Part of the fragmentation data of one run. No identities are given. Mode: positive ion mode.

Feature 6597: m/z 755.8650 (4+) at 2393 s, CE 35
(921.266 100%)
(691.237 15%)
(1971.280 6%)
(1997.404 3%)
(970.235 2%)

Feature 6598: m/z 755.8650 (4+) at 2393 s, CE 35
(921.415 100%)
(691.293 18%)
(920.708 3%)

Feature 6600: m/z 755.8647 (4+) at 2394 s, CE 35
(921.113 100%)
(691.152 15%)
(915.259 3%)
(970.062 2%)
(1995.424 2%)

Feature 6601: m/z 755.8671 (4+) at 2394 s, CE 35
(921.277 100%)
(691.217 12%)

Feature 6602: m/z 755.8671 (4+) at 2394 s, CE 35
(921.409 100%)
(691.278 14%)

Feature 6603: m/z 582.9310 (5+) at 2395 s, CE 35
(650.713 100%)
(687.417 28%)
(739.717 25%)
(646.642 16%)
(555.085 15%)
(550.009 10%)
(572.057 9%)
(777.521 8%)
(734.181 8%)
(620.646 8%)

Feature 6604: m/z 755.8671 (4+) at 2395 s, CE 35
(920.934 100%)
(691.063 19%)
(1971.869 9%)
(727.758 7%)
(969.901 7%)
(689.653 6%)
(710.398 5%)
(1838.385 5%)
(890.346 5%)
(1995.376 5%)

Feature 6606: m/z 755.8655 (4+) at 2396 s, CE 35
(921.163 100%)
(691.154 14%)
(1986.136 2%)

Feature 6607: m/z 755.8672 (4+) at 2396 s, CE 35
(921.387 100%)
(691.343 16%)
(1979.906 3%)
(920.612 2%)

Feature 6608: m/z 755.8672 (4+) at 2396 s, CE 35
(921.001 100%)
(690.998 16%)
(742.027 5%)
(732.679 3%)
(740.887 3%)
(916.937 3%)
(689.988 2%)
(811.504 2%)
(1925.852 2%)
(737.463 2%)

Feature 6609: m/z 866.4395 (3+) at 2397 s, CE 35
(1993.027 100%)
(1993.912 58%)
(1956.065 52%)
(1057.238 38%)
(849.163 34%)
(1972.436 33%)
(852.681 31%)
(1996.956 28%)
(987.516 27%)
(1924.788 27%)

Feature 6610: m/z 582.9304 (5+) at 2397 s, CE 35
(650.592 100%)
(739.576 24%)
(687.253 22%)
(1948.724 19%)
(554.814 15%)
(549.937 14%)
(620.610 10%)
(647.137 10%)
(646.290 9%)
(526.520 9%)

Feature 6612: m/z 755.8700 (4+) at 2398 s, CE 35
(921.014 100%)
(1935.324 29%)
(691.094 17%)
(1993.336 5%)
(1991.861 3%)
(1987.816 3%)
(698.300 2%)

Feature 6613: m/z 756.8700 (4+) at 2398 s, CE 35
(921.590 100%)
(691.445 15%)
(920.925 6%)

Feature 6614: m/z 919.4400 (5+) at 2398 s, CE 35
(1088.139 100%)
(1083.609 86%)
(1047.396 25%)
(1042.945 12%)
(1925.849 10%)
(1010.558 10%)
(1868.823 7%)
(1005.855 5%)
(1076.660 5%)
(901.237 4%)

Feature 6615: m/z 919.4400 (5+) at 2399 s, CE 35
(1997.535 100%)
(1931.712 62%)
(1925.685 38%)
(1874.081 22%)
(901.085 16%)
(1906.424 16%)
(1991.849 14%)
(902.239 14%)
(1973.860 10%)
(1937.682 10%)

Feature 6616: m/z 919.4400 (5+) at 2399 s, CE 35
(1083.521 100%)
(1087.748 24%)
(892.465 23%)
(901.027 18%)
(1998.641 17%)
(1006.079 17%)
(899.983 15%)
(875.061 13%)
(903.610 13%)
(899.139 12%)

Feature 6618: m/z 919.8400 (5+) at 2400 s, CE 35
(1088.146 100%)
(1959.487 91%)
(1083.753 76%)
(1973.082 63%)
(1989.617 47%)
(1042.599 42%)
(905.317 37%)
(901.840 25%)
(1948.023 24%)
(858.549 23%)

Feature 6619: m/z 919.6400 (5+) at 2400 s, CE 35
(1969.983 100%)
(1087.992 99%)
(1083.354 58%)
(1985.306 44%)
(1047.335 24%)
(906.961 18%)
(895.374 17%)
(1973.167 17%)
(899.736 16%)
(1992.894 15%)

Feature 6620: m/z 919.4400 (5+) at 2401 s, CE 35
(1883.605 100%)
(1999.562 40%)
(1994.831 22%)
(1973.937 20%)
(1998.220 16%)
(1958.149 11%)
(731.043 10%)
(1863.876 9%)
(1021.643 9%)
(1961.602 9%)

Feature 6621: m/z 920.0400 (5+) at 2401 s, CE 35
(1083.737 100%)
(1088.257 95%)
(1047.472 24%)
(1043.041 16%)
(1010.604 8%)
(1083.120 6%)
(969.922 5%)
(1006.144 5%)
(1900.912 4%)
(901.569 4%)

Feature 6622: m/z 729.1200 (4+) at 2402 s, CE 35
(911.468 100%)
(867.368 59%)
(830.358 37%)
(1997.373 29%)
(757.791 22%)
(1980.936 21%)
(815.205 20%)
(868.568 17%)
(806.710 16%)
(708.638 14%)

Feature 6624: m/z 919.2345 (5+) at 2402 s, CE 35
(1973.724 100%)
(1984.001 93%)
(1993.508 79%)
(1998.429 33%)
(1083.584 33%)
(1940.991 28%)
(1912.366 25%)
(1954.113 24%)
(900.656 23%)
(1985.403 20%)

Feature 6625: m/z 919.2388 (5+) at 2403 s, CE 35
(1088.133 100%)
(1083.656 89%)
(1991.388 31%)
(1042.842 28%)
(1047.360 21%)
(1994.585 11%)
(1010.609 8%)
(1006.092 8%)
(1972.118 7%)
(965.365 7%)

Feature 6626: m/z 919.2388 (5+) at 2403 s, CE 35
(1083.814 100%)
(1088.324 74%)
(1974.373 26%)
(1042.971 19%)
(1047.543 12%)
(1087.710 9%)
(1994.659 8%)
(1010.659 6%)
(969.846 5%)
(1972.839 4%)

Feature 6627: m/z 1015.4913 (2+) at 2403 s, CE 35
(901.673 100%)
(1801.788 71%)
(858.203 51%)
(892.779 47%)
(1802.815 38%)
(914.819 20%)
(1967.140 19%)
(883.713 18%)
(1997.999 13%)
(1932.474 12%)

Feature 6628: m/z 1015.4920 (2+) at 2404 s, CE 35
(1801.543 100%)
(1988.337 78%)
(901.505 69%)
(892.637 58%)
(1971.630 54%)
(1958.172 50%)
(858.079 45%)
(1802.153 40%)
(1904.592 39%)
(883.820 37%)

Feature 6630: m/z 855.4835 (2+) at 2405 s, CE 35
(713.077 100%)
(773.554 57%)
(717.094 34%)
(782.470 22%)
(671.534 19%)
(837.767 17%)
(802.054 16%)
(1113.763 15%)
(976.824 14%)
(769.516 13%)

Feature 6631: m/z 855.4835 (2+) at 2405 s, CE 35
(713.149 100%)
(773.686 58%)
(717.086 29%)
(785.501 16%)
(801.982 16%)
(704.154 14%)
(671.506 14%)
(782.576 13%)
(764.774 11%)
(1214.755 11%)

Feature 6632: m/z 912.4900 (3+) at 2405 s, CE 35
(1952.042 100%)
(1974.612 82%)
(1253.746 78%)
(1989.312 44%)
(1967.851 31%)
(1963.968 24%)
(1999.933 14%)
(1847.113 13%)
(1857.771 13%)
(1066.565 12%)

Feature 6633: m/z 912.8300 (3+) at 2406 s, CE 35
(1254.051 100%)
(836.368 13%)
(1092.624 7%)
(1017.640 6%)
(859.739 6%)
(1804.071 3%)
(1988.718 3%)
(1159.368 3%)
(1204.395 3%)
(1834.196 2%)

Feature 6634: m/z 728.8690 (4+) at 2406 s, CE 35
(911.505 100%)
(867.375 51%)
(1982.053 32%)
(708.658 28%)
(830.514 25%)
(868.665 24%)
(806.730 21%)
(912.275 20%)
(869.353 15%)
(1987.266 14%)

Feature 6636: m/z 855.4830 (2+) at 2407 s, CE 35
(712.928 100%)
(773.442 63%)
(717.001 30%)
(837.317 25%)
(785.547 21%)
(801.976 21%)
(671.535 19%)
(764.545 18%)
(769.584 18%)
(1113.692 16%)

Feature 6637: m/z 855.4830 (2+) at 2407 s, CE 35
(713.213 100%)
(773.683 53%)
(717.182 21%)
(837.780 18%)
(802.130 17%)
(785.479 16%)
(769.710 14%)
(782.712 14%)
(671.463 14%)
(764.695 13%)

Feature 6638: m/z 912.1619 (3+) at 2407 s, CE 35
(1253.835 100%)
(1923.934 14%)
(1999.785 8%)
(1975.942 7%)
(836.251 7%)
(1092.427 7%)
(1017.625 6%)
(899.103 4%)
(859.432 4%)
(551.513 4%)

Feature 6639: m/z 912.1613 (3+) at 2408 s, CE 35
(1253.975 100%)
(836.443 13%)
(1017.685 6%)
(1863.433 6%)
(1092.683 6%)
(859.422 5%)
(1942.416 4%)
(1925.353 4%)
(1919.274 4%)
(551.456 3%)

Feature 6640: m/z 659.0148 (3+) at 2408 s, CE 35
(641.352 100%)
(631.257 93%)
(647.381 73%)
(842.746 28%)
(833.533 15%)
(605.334 14%)
(834.149 14%)
(816.303 14%)
(635.550 14%)
(292.146 9%)

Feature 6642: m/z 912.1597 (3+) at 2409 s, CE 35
(1253.603 100%)
(1989.884 81%)
(1993.358 77%)
(1892.099 77%)
(1976.349 71%)
(1990.773 46%)
(1972.240 45%)
(1987.746 38%)
(1970.165 35%)
(1961.208 33%)

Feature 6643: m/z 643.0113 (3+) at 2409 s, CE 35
(818.702 100%)
(631.623 25%)
(790.243 11%)
(292.168 6%)
(810.132 5%)
(819.615 4%)
(623.904 3%)
(625.900 3%)
(578.941 3%)
(635.555 3%)

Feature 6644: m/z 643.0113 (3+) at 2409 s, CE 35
(818.790 100%)
(631.719 22%)
(790.264 14%)
(819.639 13%)
(292.191 6%)
(810.218 5%)
(820.378 3%)
(275.127 3%)
(635.405 3%)
(578.992 3%)

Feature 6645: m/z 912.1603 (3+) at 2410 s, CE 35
(1253.976 100%)
(836.331 12%)
(1017.686 7%)
(1092.596 6%)
(859.535 5%)
(679.042 4%)
(885.488 4%)
(1204.334 3%)
(1993.584 3%)
(963.422 3%)

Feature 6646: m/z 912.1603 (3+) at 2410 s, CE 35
(1253.692 100%)
(1920.154 75%)
(1997.318 71%)
(1962.688 71%)
(1999.317 67%)
(810.025 62%)
(899.489 54%)
(859.371 52%)
(1162.935 50%)
(893.505 43%)

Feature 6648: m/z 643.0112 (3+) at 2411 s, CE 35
(818.799 100%)
(631.692 22%)
(819.735 15%)
(790.310 13%)
(292.125 6%)
(810.125 4%)
(632.375 4%)
(635.546 4%)
(685.141 3%)

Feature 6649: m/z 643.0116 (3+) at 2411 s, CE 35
(818.757 100%)
(631.554 22%)
(790.193 13%)
(292.070 5%)
(810.218 5%)
(685.192 3%)
(781.183 3%)
(1890.141 3%)
(578.855 3%)
(633.415 3%)

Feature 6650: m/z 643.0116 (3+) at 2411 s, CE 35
(818.785 100%)
(819.689 33%)
(631.745 30%)
(790.265 13%)
(635.558 10%)
(292.093 8%)
(578.929 4%)
(632.718 3%)
(810.083 3%)
(791.210 3%)

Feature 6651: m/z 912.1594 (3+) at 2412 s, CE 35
(1967.837 100%)
(1979.417 74%)
(1253.658 74%)
(1976.400 41%)
(1923.408 40%)
(1988.878 39%)
(859.705 36%)
(1993.887 31%)
(1998.494 30%)
(879.367 27%)

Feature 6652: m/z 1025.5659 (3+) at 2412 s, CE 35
(1944.643 100%)
(1953.759 46%)
(1996.475 32%)
(1400.748 27%)
(1950.758 26%)
(1998.004 26%)
(1916.080 26%)
(1977.061 25%)
(1007.614 24%)
(1998.729 21%)

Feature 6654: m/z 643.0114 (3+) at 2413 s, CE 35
(818.741 100%)
(631.722 31%)
(819.640 22%)
(789.916 8%)
(790.598 8%)
(292.126 5%)
(685.313 4%)
(635.353 4%)
(810.293 3%)
(673.412 3%)

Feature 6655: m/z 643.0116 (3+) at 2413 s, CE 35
(818.769 100%)
(631.637 21%)
(790.196 10%)
(819.774 4%)
(781.147 4%)
(810.043 4%)
(292.138 4%)
(633.241 4%)
(1923.405 4%)
(521.965 3%)

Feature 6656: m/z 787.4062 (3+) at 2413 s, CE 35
(1975.686 100%)
(751.853 84%)
(757.816 51%)
(769.381 30%)
(1946.123 27%)
(978.653 16%)
(733.444 15%)
(773.889 14%)
(1987.717 13%)
(724.638 13%)

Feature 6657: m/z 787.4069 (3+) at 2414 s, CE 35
(1991.461 100%)
(1982.312 61%)
(1998.111 52%)
(1994.215 47%)
(1943.929 47%)
(1993.389 32%)
(1924.516 31%)
(1929.254 25%)
(758.615 22%)
(1989.795 19%)

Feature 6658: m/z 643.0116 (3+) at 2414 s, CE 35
(818.786 100%)
(631.978 28%)
(819.809 25%)
(790.301 10%)
(292.108 7%)
(810.185 5%)
(781.582 4%)
(635.378 4%)
(631.246 3%)
(685.040 3%)

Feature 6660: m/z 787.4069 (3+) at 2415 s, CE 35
(751.826 100%)
(757.806 71%)
(1077.812 15%)
(724.885 13%)
(1060.337 13%)
(1998.765 12%)
(1933.428 10%)
(748.561 10%)
(1086.753 10%)
(764.721 9%)

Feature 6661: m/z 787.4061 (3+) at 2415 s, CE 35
(1999.654 100%)
(1996.021 67%)
(1962.430 51%)
(1964.055 25%)
(1813.855 24%)
(1973.339 18%)
(1978.935 16%)
(1970.358 15%)
(773.304 15%)
(769.297 13%)

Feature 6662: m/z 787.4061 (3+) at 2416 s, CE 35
(751.858 100%)
(757.841 58%)
(1086.809 25%)
(724.869 14%)
(978.600 13%)
(1936.682 13%)
(1969.977 11%)
(1077.798 11%)
(1060.338 9%)
(1942.049 9%)

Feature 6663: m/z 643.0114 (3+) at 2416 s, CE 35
(819.362 100%)
(818.522 84%)
(631.681 52%)
(790.288 16%)
(292.065 10%)
(635.348 9%)
(810.723 8%)
(781.497 8%)
(685.223 6%)
(633.845 5%)

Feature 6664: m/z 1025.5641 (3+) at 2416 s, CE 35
(1983.823 100%)
(1995.665 69%)
(1983.193 40%)
(1957.126 29%)
(1985.370 28%)
(1246.203 26%)
(1007.935 25%)
(989.959 25%)
(1988.471 23%)
(1997.712 21%)

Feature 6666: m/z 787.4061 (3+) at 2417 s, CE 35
(751.938 100%)
(1959.884 80%)
(757.771 58%)
(1999.079 34%)
(1992.584 17%)
(1078.057 15%)
(1086.796 13%)
(1980.632 13%)
(978.804 11%)
(724.846 11%)

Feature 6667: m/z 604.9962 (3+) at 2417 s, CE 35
(761.518 100%)
(762.158 65%)
(593.620 40%)
(733.194 17%)
(292.091 10%)
(578.493 5%)
(817.213 5%)
(275.145 4%)
(544.800 4%)
(825.853 3%)

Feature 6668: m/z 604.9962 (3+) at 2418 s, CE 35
(761.744 100%)
(593.690 21%)
(762.607 19%)
(733.307 8%)
(292.091 6%)
(817.279 4%)
(578.441 3%)
(594.471 3%)
(763.700 3%)

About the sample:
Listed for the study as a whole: food metagenome, blank sample
MS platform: LTQ-FT (Thermo Fisher Scientific)
Run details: organism: food metagenome; food: Bread
Title: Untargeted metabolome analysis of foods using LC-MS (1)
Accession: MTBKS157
